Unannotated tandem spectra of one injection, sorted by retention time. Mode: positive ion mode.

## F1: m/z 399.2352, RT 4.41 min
156.8163	5
157.0825	100
158.0836	7
209.1225	6
217.1178	6
255.1261	6
260.0622	6
262.1084	5
265.1407	11
266.1426	5
270.1349	5
278.1303	18
285.0219	4
287.1268	5
305.0569	5
318.0042	4
331.1590	6
397.2384	5

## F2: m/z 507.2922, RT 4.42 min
171.0442	14
231.0074	13
263.1361	11
263.8913	12
265.1408	100
266.1471	22
266.1730	16
281.1418	11
307.1369	10
313.0673	14
372.1961	13
373.0327	16
373.2264	15
374.2239	12
377.2219	10
400.2196	13
431.2148	13
507.2870	11

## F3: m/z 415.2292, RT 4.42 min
157.0840	100
158.0868	11
173.1175	5
281.1366	69
282.1386	7

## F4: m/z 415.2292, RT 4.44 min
126.0996	9
157.0831	100
158.0853	11
187.0191	7
195.1032	8
201.0402	7
216.0967	10
216.9919	6
220.0600	6
223.1111	10
227.1229	7
231.0376	8
243.1557	8
281.1364	45
282.1399	18
311.0585	9
319.0225	8
320.9677	6

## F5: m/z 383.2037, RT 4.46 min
91.0549	16
157.0830	16
158.0910	13
159.0850	13
173.0495	11
183.0701	19
185.1425	14
190.0492	18
207.1321	16
219.0497	13
247.1275	14
249.0721	11
250.1762	12
277.0899	11
287.0831	18
301.0839	19
345.0677	11
383.2031	100

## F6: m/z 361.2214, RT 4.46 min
135.1033	32
135.1228	32
139.1105	28
152.1709	27
157.0808	61
163.0765	30
181.1179	31
191.1113	32
207.8824	29
209.1174	100
209.1426	30
210.1228	67
224.9978	29
226.0008	39
227.1291	90
232.0737	30
343.2156	33
359.1973	34

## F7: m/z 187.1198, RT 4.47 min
121.0282	86
135.0420	54
164.0503	100
165.0526	58
165.1164	64
167.0765	73

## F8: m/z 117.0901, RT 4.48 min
89.9594	97
91.0526	97
98.9530	74
114.0457	100

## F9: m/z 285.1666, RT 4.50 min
157.0803	3
161.0569	4
177.0475	4
200.8571	5
203.1797	4
207.0348	5
215.1800	4
217.0756	15
218.1182	9
225.0007	5
239.1455	5
244.1332	4
247.0993	4
254.1713	5
265.2592	4
267.2704	4
283.0970	4
285.1658	100

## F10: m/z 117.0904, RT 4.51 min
75.0256	62
96.0303	74
105.0400	100
114.0404	71

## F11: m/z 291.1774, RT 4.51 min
95.0916	6
107.0689	7
121.0610	7
153.0870	7
157.0822	100
158.0901	11
158.1585	6
160.1096	7
177.0819	7
196.0930	9
198.0746	6
205.0486	8
226.0845	7
251.1251	6
273.0114	7
287.0494	13
289.0975	7
289.1854	6

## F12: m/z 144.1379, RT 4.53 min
88.0804	5
94.9656	2
98.0986	2
101.9879	4
103.0567	3
115.0552	7
117.0630	3
125.9836	2
127.0099	3
144.1376	100

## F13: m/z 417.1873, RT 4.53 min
157.0833	9
165.0543	22
197.0830	19
202.1552	8
208.0974	8
209.0462	8
241.0369	8
259.0533	11
267.9957	8
271.0441	11
283.0927	100
283.1455	11
284.0965	17
285.1657	92
286.1690	14
289.0662	12
321.0925	9
355.1090	9

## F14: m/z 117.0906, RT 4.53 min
99.0777	100
99.9085	63
107.0339	55
114.0414	66
114.0648	22
117.0903	91

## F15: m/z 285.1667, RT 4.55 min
85.0998	10
119.0852	8
139.0449	8
154.0947	9
165.0526	14
169.0843	9
189.1622	8
193.0676	8
194.0716	13
208.1032	8
211.0474	7
226.0009	7
226.9912	8
252.1343	7
263.0846	8
269.1393	6
283.1924	7
285.1673	100

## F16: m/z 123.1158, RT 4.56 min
79.0138	28
88.0221	64
89.0191	68
89.0660	70
97.0303	100
99.8867	26
100.0318	50
101.0984	58
102.0280	48
111.0361	63
111.9241	20
123.1160	89

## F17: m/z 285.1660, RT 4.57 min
97.9943	19
107.0833	17
112.1198	16
125.0904	22
132.8401	19
179.9613	15
181.0885	19
209.1283	21
211.2063	16
217.1003	23
223.1705	15
241.0471	21
241.0740	21
245.0069	15
260.0045	22
262.1696	24
268.9763	25
285.1659	100

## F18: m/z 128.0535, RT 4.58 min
87.0308	63
96.0264	38
97.0284	69
105.0400	51
109.0238	64
111.1137	37
114.0435	100
126.0528	37

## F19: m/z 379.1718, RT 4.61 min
119.0266	19
157.0827	100
158.0796	40
165.0526	18
181.0831	14
199.0326	15
202.0902	18
243.1313	23
244.1395	18
245.0810	50
253.0347	20
275.0980	15
278.1996	19
281.0686	16
295.1969	16
318.2028	19
325.2058	24
354.9646	16

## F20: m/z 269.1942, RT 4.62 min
109.0652	24
117.0926	56
119.0373	25
131.0906	30
135.1034	100
135.1345	25
141.0870	24
154.0734	39
157.0802	75
161.0896	26
181.1177	23
185.0802	24
191.0589	25
191.1441	33
227.0340	32
228.1186	26
235.0739	32
247.2336	29

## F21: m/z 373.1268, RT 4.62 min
103.0567	43
105.0358	34
135.0534	45
149.0236	42
152.1266	34
153.1287	67
157.0809	100
171.0259	38
177.0156	45
241.1478	34
249.2507	34
251.0713	54
284.0894	55
305.1679	35
324.0522	65
328.0800	46
343.0724	55
358.0950	33

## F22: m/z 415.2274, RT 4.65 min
94.9734	11
152.1292	6
157.0838	100
157.1077	5
158.0861	14
159.0649	6
165.0653	6
168.0337	5
192.9764	6
221.1518	11
236.1373	5
262.1921	5
281.1346	15
281.1751	22
282.0042	6
283.1221	6
315.1461	6
338.1745	7

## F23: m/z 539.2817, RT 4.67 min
157.0839	26
200.9782	21
209.1167	25
225.1468	22
234.9277	20
236.1409	56
263.1267	57
280.2259	20
281.1373	100
281.1680	50
282.1429	37
320.0922	24
397.0799	26
405.1385	22
431.1777	21
437.7913	24
480.7768	18
509.9816	21

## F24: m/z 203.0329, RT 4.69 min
81.0716	53
95.0818	80
129.0501	86
133.1037	69
141.1272	60
147.0462	83
149.0236	54
150.0593	100
154.0674	61
158.0385	86
159.0473	61
169.9694	63

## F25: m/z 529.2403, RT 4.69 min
125.0547	6
157.0817	22
194.1299	8
225.0155	7
226.0186	7
305.1541	8
309.2098	8
311.0899	9
358.1064	7
386.8896	6
393.2188	7
394.2878	7
395.1465	100
396.1488	15
396.2047	6
397.1539	7
413.1122	7
496.1013	8

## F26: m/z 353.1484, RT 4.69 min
153.1235	15
158.0860	15
171.0302	20
173.0428	23
173.1069	14
185.0045	14
187.0762	14
191.0605	34
198.0409	16
203.0318	20
207.0433	16
209.0660	45
215.0312	14
219.0527	100
220.0600	22
237.0653	64
282.0725	14
307.1440	41

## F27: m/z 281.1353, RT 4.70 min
112.9886	54
115.1139	56
117.0910	40
121.0653	100
123.0773	38
135.0789	71
140.0593	49
152.0408	59
153.1263	42
173.0520	54
178.0540	62
179.0741	45
201.1247	42
221.1501	43
223.1615	38
240.9195	31
263.0651	42
263.2038	38

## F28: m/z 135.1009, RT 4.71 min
77.0600	54
99.0797	44
107.0833	29
115.0052	34
117.0882	100
117.9640	38
124.0342	36
131.9754	34
135.1038	86

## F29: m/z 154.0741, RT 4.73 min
96.0339	16
105.0379	11
106.9907	12
114.0407	32
116.0458	12
134.0572	12
135.0965	14
135.1182	7
136.1074	11
136.1118	14
137.0640	18
137.0989	17
141.0681	12
142.0592	13
154.0739	100

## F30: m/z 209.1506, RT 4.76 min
84.9604	16
95.0838	14
109.0985	13
118.0914	17
135.0371	11
139.1081	11
147.0619	18
151.1108	22
156.0479	16
165.0474	18
167.0661	18
167.1072	15
169.0273	19
171.0338	13
175.0927	12
181.1230	14
201.1586	12
209.1505	100

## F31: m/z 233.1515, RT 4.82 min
109.0611	14
128.9801	38
151.1083	40
164.9810	41
167.9461	40
189.1594	31
191.0562	35
217.1675	30
233.1489	100

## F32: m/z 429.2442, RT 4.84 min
112.1407	20
157.0851	39
172.0596	23
189.0418	19
218.9730	25
219.0469	21
237.0645	28
241.0058	30
241.1201	21
245.0752	33
261.1500	23
295.1497	100
297.0235	18
297.1538	22
307.1019	23
334.1102	22
373.2238	19
391.1360	18

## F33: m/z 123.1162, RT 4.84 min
79.0155	27
81.0662	9
82.0195	23
88.0224	100
90.8951	6
91.0582	14
97.1341	7
99.9144	16
100.0318	65
100.9205	7
102.0350	44
104.9890	8
108.9054	36
109.0447	25
111.0359	54
111.1010	12
120.1200	16
123.1150	18

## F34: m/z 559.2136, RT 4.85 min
149.9839	5
157.0817	10
159.0824	5
160.1096	5
171.0208	6
324.1097	6
336.1886	5
352.6574	5
378.9538	5
395.0738	25
410.0936	13
410.4659	6
411.0976	5
425.1206	100
425.8402	6
426.1237	25
426.2423	7
455.3344	5

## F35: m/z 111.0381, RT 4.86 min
79.0173	47
88.0226	100
96.0095	87
99.0124	70
99.8688	12
100.8886	11

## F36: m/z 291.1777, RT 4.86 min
109.0653	10
133.0212	17
141.9598	12
156.9881	10
157.0823	100
158.0844	21
161.0592	10
168.1368	10
169.1411	11
177.0633	14
179.0715	13
195.1088	14
207.0693	12
219.0649	19
240.9474	13
274.1524	13
275.2532	11
276.2764	12

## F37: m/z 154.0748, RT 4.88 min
80.8982	4
81.0735	50
87.0308	48
93.0689	55
105.0341	51
105.1155	16
105.1440	13
114.0394	46
115.0052	42
118.0915	39
133.0219	37
134.0574	18
135.1206	20
136.1022	30
136.1219	39
154.0774	100

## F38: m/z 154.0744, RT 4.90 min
81.0699	39
93.0689	16
96.0328	26
105.0376	33
105.1338	5
109.0944	5
112.9930	16
113.9672	13
114.0409	21
115.0052	14
117.0224	17
118.0915	18
131.0293	22
133.0373	7
134.1195	6
137.1293	24
154.0744	100

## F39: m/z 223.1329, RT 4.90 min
81.0646	46
113.1283	41
114.0882	34
122.1001	40
135.0836	48
147.1120	44
149.0236	100
151.1081	41
169.9515	36
172.0755	41
177.0525	74
177.7917	40
177.9826	36
178.0645	37
181.1204	40
182.1254	43
182.9822	35
198.1475	36

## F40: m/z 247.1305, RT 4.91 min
101.0605	77
114.0912	53
126.0640	42
154.0701	53
159.0550	57
159.1252	51
169.0999	61
172.1198	52
177.1693	41
183.0683	66
187.1444	63
204.1218	44
205.1513	49
221.9635	48
229.1710	47
231.1375	40
231.1737	47
247.1344	100

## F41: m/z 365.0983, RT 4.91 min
117.0903	54
151.0914	38
152.1317	44
156.9334	52
157.0787	36
175.1376	49
193.0815	53
215.1277	41
231.0136	47
233.1821	36
247.1495	35
288.9693	37
329.1905	41
335.0415	39
339.9391	37
348.1547	46
348.1844	45
365.0967	100

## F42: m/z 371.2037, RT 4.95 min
109.9765	51
124.0961	35
157.0824	100
191.0617	38
201.0937	34
209.0735	35
209.1454	36
222.1499	40
237.0196	38
239.1270	39
254.0522	86
255.0435	38
258.1229	54
289.1346	40
294.1729	41
329.1829	59
332.8904	41
352.9784	38

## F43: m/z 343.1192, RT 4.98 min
83.0870	61
133.0807	55
158.0909	55
206.1145	44
207.0530	52
209.0335	50
209.0672	76
211.0414	48
227.0387	55
229.0362	68
244.1237	62
250.0957	41
255.1069	67
267.0915	44
301.1250	44
307.1458	100
319.0364	50
341.2655	84

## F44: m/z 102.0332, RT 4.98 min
79.0164	47
84.9547	53
88.0210	100
97.0280	40

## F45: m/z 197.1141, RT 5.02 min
137.1339	15
141.0923	24
149.0140	15
157.0885	19
157.1551	20
165.0534	15
165.0934	28
166.0604	17
179.0716	25
179.1461	15
194.0661	17
197.1141	100

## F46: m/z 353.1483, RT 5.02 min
154.0700	20
157.0817	17
203.1826	23
207.0291	21
209.0676	29
219.0535	100
237.0653	98
238.0766	21
239.0902	20
244.0587	19
273.9583	26
289.2531	24
295.0808	23
306.9593	18
307.1456	24
332.2996	20
351.2156	38
353.1521	22

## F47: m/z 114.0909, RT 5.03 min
94.0534	4
96.0790	7
114.0895	100

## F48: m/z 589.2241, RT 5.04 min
157.0804	29
232.1692	5
248.0410	5
294.9887	7
307.0953	6
335.0706	5
351.2119	6
353.2028	5
397.0841	6
403.2083	5
425.0777	25
426.2754	5
440.1077	17
441.1081	6
455.1314	100
456.1371	33
457.1394	6
543.0549	5

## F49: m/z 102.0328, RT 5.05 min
79.0156	23
84.9568	32
87.9047	30
88.0217	100
97.0279	34
100.0358	77

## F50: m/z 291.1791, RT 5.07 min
81.0341	16
107.0682	14
127.0748	12
139.1104	13
151.0448	13
157.0841	100
158.0851	12
161.0570	12
161.0821	16
207.0233	11
209.0621	12
215.1421	12
226.1233	12
237.1054	11
273.0639	11
273.2610	12
275.2538	20
279.0956	12

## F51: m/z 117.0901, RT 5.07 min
90.9483	35
99.0460	67
105.0365	100
105.1113	13
115.0030	64
117.0938	51

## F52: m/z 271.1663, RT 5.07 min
105.9527	48
147.0788	81
152.9001	55
154.0711	90
157.0827	74
159.1150	81
172.9292	96
173.0808	91
173.1253	52
189.0419	64
209.0822	59
210.9780	55
213.0651	67
227.1079	62
237.1972	77
246.9462	100
252.1626	74
259.1524	51

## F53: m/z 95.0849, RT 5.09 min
94.8668	17
95.0857	100
95.1400	5
95.1807	5

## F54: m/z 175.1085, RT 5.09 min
96.0349	72
105.0379	57
115.0575	73
117.0695	100
118.0849	73
133.0991	34
135.1066	44
139.0190	59
145.0665	100
149.0285	18
154.0773	60
155.0610	34
158.0010	64
175.1116	72

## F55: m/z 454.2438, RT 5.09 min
99.0802	50
157.0811	31
159.1124	27
175.0821	27
177.1294	36
178.1309	29
205.1197	57
211.1359	27
213.1057	32
223.1336	66
237.1478	70
238.1437	36
255.1581	57
256.1654	38
369.1721	32
387.1798	58
419.2033	100
420.2101	73

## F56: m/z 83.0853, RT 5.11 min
82.0249	7
82.0742	11
83.0850	100
83.1705	2
83.1904	5

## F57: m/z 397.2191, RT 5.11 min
157.0821	42
182.1574	6
195.9594	7
197.1571	15
197.1802	11
198.1537	7
209.1125	13
239.1626	8
255.1642	9
261.1459	10
262.1607	8
265.1763	8
327.1086	7
332.2125	7
368.1378	7
378.2419	9
395.1123	11
397.2189	100

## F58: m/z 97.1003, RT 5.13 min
96.0458	12
97.0283	16
97.0655	19
97.1003	100

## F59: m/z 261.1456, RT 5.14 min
115.0222	4
156.0901	6
169.0971	4
187.1224	5
189.0391	4
190.0957	5
191.0562	4
191.1442	6
200.9810	8
204.9120	5
219.0545	6
219.0747	5
220.9367	6
223.9284	5
237.0541	6
237.1115	6
243.1495	4
261.1453	100

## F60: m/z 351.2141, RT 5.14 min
101.0544	14
112.9887	13
133.0165	11
157.0852	14
158.0835	12
173.0494	16
175.1269	10
181.1178	12
191.0617	12
204.1841	12
209.0742	13
216.0499	12
220.0570	10
237.0637	14
263.1232	10
307.1415	14
325.1555	15
351.2149	100

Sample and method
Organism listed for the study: Homo sapiens
Mass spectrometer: maXis
Sample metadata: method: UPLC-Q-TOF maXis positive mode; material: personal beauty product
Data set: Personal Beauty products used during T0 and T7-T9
